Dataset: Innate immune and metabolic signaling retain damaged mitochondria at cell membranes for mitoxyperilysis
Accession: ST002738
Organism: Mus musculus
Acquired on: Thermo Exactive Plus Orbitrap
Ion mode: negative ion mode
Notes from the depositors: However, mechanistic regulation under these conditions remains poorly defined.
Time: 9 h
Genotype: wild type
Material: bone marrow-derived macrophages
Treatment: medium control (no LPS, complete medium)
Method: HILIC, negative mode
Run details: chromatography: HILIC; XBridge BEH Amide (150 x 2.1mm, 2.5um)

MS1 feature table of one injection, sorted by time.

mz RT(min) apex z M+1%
381.1490 9.72 1.4e5 - -
315.0573 9.72 1.3e5 - -
514.2838 9.72 8.6e4 - -
300.0393 9.72 8.6e4 - -
432.1176 9.72 8.6e4 - -
108.9019 9.72 8.4e4 - -
245.0930 9.72 7.6e4 - -
194.9057 9.72 7.1e4 - -
497.2883 9.72 7.1e4 - -
69.0342 9.72 6.9e4 - -
128.9993 9.72 6.6e4 - -
417.1254 9.72 6.3e4 - -
184.0979 9.72 5.9e4 - -
367.1331 9.72 5.7e4 - -
285.1260 9.72 5.1e4 - -
818.4747 9.72 5.1e4 - -
846.5085 9.72 4.7e4 - -
620.2941 9.72 4.5e4 - -
198.1134 9.72 4.3e4 - -
295.1184 9.72 4.1e4 - -
130.9961 9.72 3.7e4 - -
272.7948 9.72 3.5e4 - -
314.0830 9.72 3.5e4 - -
347.1348 9.72 2.8e4 - -
337.1227 9.76 7.3e5 1 12
394.1441 9.76 2.8e5 1 15
430.1208 9.76 2.2e5 - -
71.0498 9.76 2.0e5 - -
373.0996 9.76 1.5e5 - -
71.0134 9.76 1.4e5 - -
146.9660 9.76 9.4e4 - -
113.0245 9.76 8.9e4 - -
505.2568 9.76 5.1e4 - -
126.0020 9.80 4.6e5 - -
353.1176 9.80 2.1e5 - -
748.5337 9.80 1.7e5 1 39
83.9912 9.80 1.4e5 - -
746.5151 9.80 1.0e5 - -
389.0944 9.80 6.7e4 - -
255.8218 9.80 5.6e4 - -
479.2415 9.80 5.4e4 - -
257.8189 9.80 5.0e4 - -
245.1391 9.80 3.8e4 - -
130.0133 9.80 3.6e4 - -
203.0925 9.80 3.4e4 - -
166.0146 9.80 3.3e4 - -
426.1473 9.80 3.0e4 - -
125.0357 9.80 3.0e4 - -
140.9831 9.80 2.9e4 - -
387.1153 9.80 2.8e4 - -
172.0075 9.85 4.2e5 1 5
141.0170 9.85 3.2e5 - -
722.5157 9.85 2.2e5 - -
351.1384 9.85 1.3e5 - -
255.1137 9.85 1.3e5 - -
750.5498 9.85 1.0e5 1 39
169.9917 9.85 7.3e4 - -
161.9137 9.85 3.1e4 - -
176.0387 9.89 2.3e5 - -
792.5353 9.89 1.4e5 1 47
820.5663 9.89 1.4e5 - -
724.5323 9.89 6.2e4 - -
253.2171 9.89 2.8e4 - -
243.1349 9.93 6.8e5 1 10
794.5507 9.93 3.6e5 1 46
148.0438 9.93 2.3e5 - -
142.0510 9.93 1.9e5 - -
726.5470 9.93 1.0e5 1 41
170.0823 9.93 6.8e4 - -
564.2502 9.93 6.7e4 - -
818.5948 9.93 6.4e4 - -
226.0310 9.93 6.2e4 - -
698.5158 9.93 5.4e4 - -
279.1115 9.93 4.9e4 - -
780.5717 9.93 4.1e4 - -
356.1033 9.93 4.1e4 - -
600.2266 9.93 4.1e4 - -
296.0822 9.93 4.0e4 - -
141.0922 9.93 3.9e4 - -
112.0405 9.93 3.7e4 - -
191.0535 9.93 3.6e4 - -
284.0554 9.93 3.4e4 - -
822.5816 9.93 3.1e4 - -
766.5199 9.97 3.5e5 1 37
700.5314 9.97 3.4e5 1 41
728.5629 9.97 5.2e4 1 62
337.0863 9.97 3.6e4 - -
86.0246 9.97 3.3e4 - -
277.0596 10.01 7.9e5 1 11
742.5415 10.01 2.1e5 1 51
455.2414 10.01 1.3e5 - -
146.0248 10.01 1.1e5 - -
149.0278 10.01 1.1e5 - -
378.1494 10.01 1.0e5 - -
270.1167 10.01 8.9e4 - -
672.4986 10.01 7.9e4 - -
219.0873 10.01 7.8e4 - -
714.5107 10.01 7.7e4 - -
241.0828 10.01 7.7e4 - -
217.9018 10.01 4.8e4 - -
224.0676 10.01 4.4e4 - -
526.1649 10.05 9.2e5 1 25
135.8948 10.05 3.7e5 - -
98.0248 10.05 3.3e5 - -
740.5028 10.05 2.2e5 1 41
716.5265 10.05 1.8e5 1 52
145.0507 10.05 1.6e5 - -
132.9002 10.05 1.4e5 - -
528.2724 10.05 1.2e5 - -
744.5577 10.05 1.1e5 1 55
137.8918 10.05 9.6e4 - -
422.1425 10.05 5.0e4 - -
498.2892 10.09 6.0e5 1 29
101.0608 10.09 1.6e5 - -
506.2885 10.09 1.3e5 - -
390.1705 10.09 1.2e5 - -
688.4952 10.09 7.9e4 - -
201.0879 10.09 3.1e4 - -
357.0716 10.13 4.5e5 1 10
739.5549 10.13 3.6e5 1 47
215.9048 10.13 7.9e4 - -
819.6183 10.13 5.9e4 - -
350.0800 10.13 5.5e4 - -
763.6014 10.13 5.4e4 - -
849.6468 10.13 3.2e4 - -
205.0466 10.13 3.1e4 - -
424.1548 10.17 5.5e5 1 17
460.1314 10.17 1.7e5 1 21
97.0295 10.17 1.2e5 - -
171.1027 10.17 1.0e5 - -
314.1034 10.17 6.8e4 - -
384.0905 10.17 6.3e4 - -
154.0371 10.17 4.4e4 - -
821.6351 10.17 3.2e4 - -
793.6033 10.17 3.0e4 - -
89.0243 10.22 7.1e5 - -
765.5723 10.22 3.1e5 1 45
343.0889 10.22 2.0e5 1 16
789.6158 10.22 7.0e4 - -
480.2731 10.22 5.8e4 - -
763.5566 10.22 4.6e4 - -
751.5566 10.26 1.1e5 1 59
764.5606 10.26 6.8e4 - -
215.9992 10.26 5.0e4 - -
289.1228 10.26 4.9e4 - -
687.5442 10.30 8.7e5 1 45
735.5237 10.30 4.2e5 1 36
151.0613 10.30 1.1e5 - -
463.2196 10.30 1.0e5 - -
759.5695 10.30 9.7e4 1 41
378.1162 10.30 4.2e4 - -
384.1330 10.30 3.4e4 - -
74.0325 10.30 2.7e4 - -
723.5237 10.34 5.2e5 1 39
795.4988 10.34 2.2e5 1 38
238.0310 10.34 2.0e5 - -
747.5676 10.34 1.7e5 1 36
374.1754 10.34 8.7e4 - -
410.1525 10.34 8.3e4 - -
348.1566 10.34 7.7e4 - -
175.0976 10.34 6.4e4 - -
478.2936 10.34 4.9e4 - -
416.0220 10.34 3.6e4 - -
191.0733 10.34 3.3e4 - -
127.0168 10.34 3.2e4 - -
673.5293 10.34 3.1e4 - -
161.0821 10.34 3.0e4 - -
236.0928 10.38 7.4e5 1 12
733.5526 10.38 1.9e5 1 41
424.1041 10.38 1.1e5 - -
206.0823 10.38 9.1e4 - -
213.0171 10.38 7.5e4 - -
484.2834 10.38 6.7e4 - -
122.0612 10.38 4.5e4 - -
460.0805 10.38 4.0e4 - -
357.0617 10.38 4.0e4 - -
260.1532 10.38 3.2e4 - -
324.2003 10.38 2.7e4 - -
215.0143 10.38 2.7e4 - -
448.3069 10.42 5.2e5 1 25
251.0924 10.42 1.8e5 - -
659.5132 10.42 7.1e4 1 40
186.0408 10.42 3.2e4 - -
255.2328 10.46 4.4e5 - -
261.0913 10.46 2.1e5 - -
164.8395 10.46 1.2e5 - -
314.1721 10.46 6.7e4 - -
449.2491 10.46 4.7e4 - -
520.3769 10.46 3.6e4 - -
219.8553 10.46 3.2e4 - -
492.3457 10.50 2.1e5 1 29
172.0980 10.50 8.5e4 - -
255.8220 10.50 8.0e4 - -
257.8190 10.50 7.8e4 - -
219.0501 10.50 6.3e4 - -
542.3374 10.50 4.3e4 - -
204.0433 10.55 3.9e5 - -
197.8080 10.55 2.4e5 - -
219.0873 10.55 6.4e4 - -
272.9909 10.55 3.7e4 - -
